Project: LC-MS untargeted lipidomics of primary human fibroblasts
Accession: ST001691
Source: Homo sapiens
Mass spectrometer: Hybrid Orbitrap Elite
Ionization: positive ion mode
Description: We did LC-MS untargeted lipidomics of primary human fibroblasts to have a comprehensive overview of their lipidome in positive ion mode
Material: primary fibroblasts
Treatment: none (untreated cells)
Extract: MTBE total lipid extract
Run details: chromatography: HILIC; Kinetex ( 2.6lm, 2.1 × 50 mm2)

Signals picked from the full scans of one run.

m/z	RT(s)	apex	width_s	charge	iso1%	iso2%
323.258	173	4.1e3	9	-	-	-
332.331	174	1.7e4	9	-	-	-
496.420	174	8.7e3	40	-	-	-
402.285	174	6.3e3	18	-	-	-
297.242	174	6.2e3	13	-	-	-
507.423	174	6.1e3	17	-	-	-
433.331	174	6.0e3	21	-	-	-
670.453	174	5.3e3	9	-	-	-
250.217	174	4.8e3	11	-	-	-
338.233	175	1.1e4	11	-	-	-
628.442	175	7.1e3	18	-	-	-
760.220	175	6.6e3	20	-	-	-
588.411	175	6.1e3	10	-	-	-
662.608	175	5.9e3	8	-	-	-
528.353	175	5.4e3	7	-	-	-
401.345	175	5.4e3	16	-	-	-
429.377	175	4.7e3	6	-	-	-
1146.335	175	4.5e3	20	-	-	-
404.300	175	3.6e3	6	-	-	-
428.337	176	1.7e4	30	-	-	-
484.399	176	1.3e4	23	-	-	-
600.447	176	1.1e4	9	-	-	-
570.457	176	9.1e3	31	-	-	-
386.290	176	8.4e3	10	-	-	-
773.582	176	8.3e3	16	-	-	-
369.125	176	7.8e3	13	-	-	-
600.411	176	6.6e3	38	-	-	-
268.139	176	6.5e3	16	-	-	-
358.332	176	6.4e3	7	-	-	-
796.740	176	6.0e3	10	-	-	-
730.058	176	5.3e3	11	-	-	-
427.305	176	4.7e3	8	-	-	-
308.280	176	4.5e3	7	-	-	-
514.410	176	1.4e4	31	-	-	-
206.242	176	1.3e4	21	-	-	-
502.374	176	9.4e3	26	-	-	-
685.203	176	8.7e3	21	-	-	-
572.379	176	7.0e3	9	-	-	-
540.389	176	7.0e3	28	-	-	-
459.351	176	6.6e3	23	-	-	-
